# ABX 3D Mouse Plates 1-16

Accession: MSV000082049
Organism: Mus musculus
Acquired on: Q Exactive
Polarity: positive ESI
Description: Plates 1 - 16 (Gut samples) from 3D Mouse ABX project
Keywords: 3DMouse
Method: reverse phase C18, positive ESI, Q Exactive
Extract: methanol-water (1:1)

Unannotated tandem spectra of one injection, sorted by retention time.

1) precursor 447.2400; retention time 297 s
• 447.2446 999
• 411.2216 382
• 429.2343 274
• 393.2117 109
• 391.1604 73
• 389.1632 66
• 176.9853 59
• 174.9905 53
• 412.2234 27
• 205.0167 26
• 203.0220 24
• 317.1052 23
• 185.0113 20
• 390.1670 18

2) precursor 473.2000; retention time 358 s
• 473.1982 999
• 455.1866 322
• 172.9525 298
• 337.2050 278
• 319.1936 253
• 154.9420 223
• 228.9788 195
• 210.9682 191
• 190.9626 114
• 399.1586 44
• 173.0165 30
• 296.9395 30
• 150.1934 28
• 82.9240 27

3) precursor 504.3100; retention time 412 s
• 461.2648 999
• 341.3063 339
• 443.2542 271
• 195.0025 189
• 120.9663 184
• 504.3060 157
• 462.2683 117
• 57.0704 79
• 145.9975 69

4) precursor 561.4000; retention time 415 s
• 561.3980 999
• 104.1071 218
• 86.0968 42
• 142.2834 27
• 89.5744 26
• 206.3466 26
• 73.5536 24
• 95.5164 23
• 95.6732 22
• 62.2273 22
• 62.8304 21

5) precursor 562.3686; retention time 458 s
• 308.1432 999
• 55.9350 393
• 306.1266 312
• 151.9770 297
• 252.0814 285
• 256.0751 278
• 251.0741 266
• 90.9478 233
• 238.0654 225
• 72.9375 224
• 269.0834 192
• 255.0691 175
• 129.9714 167
• 270.0909 143
• 340.1334 134
• 237.0585 129
• 133.9666 85
• 113.9765 78
• 131.9870 77
• 265.0897 75
• 128.9636 75
• 165.9713 70

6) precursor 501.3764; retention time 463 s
• 501.3773 999
• 264.2683 105
• 216.8290 11
• 164.0430 11
• 86.0965 11

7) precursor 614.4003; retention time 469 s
• 334.1595 999
• 275.0729 168
• 332.1437 164
• 277.0883 138
• 278.0947 124
• 335.1637 106
• 55.9349 102
• 90.9478 102
• 295.0999 92
• 151.9773 87
• 72.9377 80
• 165.9715 71
• 242.0605 69
• 183.9823 68
• 71.9297 62
• 256.0766 60
• 289.0888 60

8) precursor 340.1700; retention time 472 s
• 191.0013 999
• 176.9856 498
• 227.0380 330
• 205.0171 303
• 187.0061 253
• 241.0531 220
• 172.9909 206
• 159.0114 184
• 171.0117 169
• 192.0033 165
• 144.9958 160
• 132.9960 153
• 203.0015 151
• 201.0220 148
• 337.1481 132
• 156.9958 129
• 169.0325 124
• 185.0274 123
• 231.0328 119
• 183.0479 117
• 340.1667 113
• 217.0175 109

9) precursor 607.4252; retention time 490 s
• 90.9478 999
• 55.9349 836
• 131.9871 501
• 72.9375 464
• 310.1578 402
• 151.9765 385
• 329.1778 382
• 71.9296 319
• 147.9820 309
• 129.9715 253
• 201.9927 171
• 105.9350 151
• 125.9612 151
• 185.9981 148
• 113.9764 139
• 73.9452 138
• 142.0076 122
• 133.9661 120
• 108.9585 117
• 188.0135 108
• 347.1923 101
• 143.9863 100

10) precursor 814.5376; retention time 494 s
• 184.0734 999
• 86.0966 172
• 120.9660 125
• 125.0001 70
• 164.0088 58
• 631.3279 45
• 185.0770 44

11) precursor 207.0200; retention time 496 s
• 115.9642 999
• 133.9748 414
• 184.0019 124
• 165.9911 73
• 116.9725 66

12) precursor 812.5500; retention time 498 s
• 184.0736 999
• 86.0966 224
• 146.9817 176

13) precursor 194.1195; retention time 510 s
• 194.1177 999
• 135.0442 573
• 58.0656 178

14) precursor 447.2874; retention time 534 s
• 187.0368 999
• 184.0740 421
• 447.2878 200
• 86.0967 78

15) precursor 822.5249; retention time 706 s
• 146.9819 999
• 86.0966 431
• 571.4696 181
• 754.5352 140
• 549.4901 115
• 695.4630 95
• 226.9507 63
• 90.9770 55
• 167.9802 49
• 71.0859 48
• 158.9643 47
• 95.0856 46
• 124.9379 44
• 57.0703 42

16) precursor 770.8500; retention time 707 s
• 226.9518 999
• 158.9643 539
• 90.9767 486
• 362.9269 161
• 430.9139 56

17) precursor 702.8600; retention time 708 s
• 226.9518 999
• 158.9643 552
• 90.9767 470
• 362.9268 137
• 184.0735 107
• 294.9389 42

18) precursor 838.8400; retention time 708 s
• 226.9518 999
• 158.9643 434
• 90.9767 394
• 362.9269 196
• 430.9148 107
• 294.9393 44

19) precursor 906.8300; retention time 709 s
• 226.9519 999
• 158.9643 473
• 90.9767 376
• 362.9272 183
• 430.9151 143

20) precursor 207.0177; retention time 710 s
• 115.9642 999
• 133.9748 403
• 184.0018 119
• 165.9911 68
• 116.9723 62
• 156.9908 41
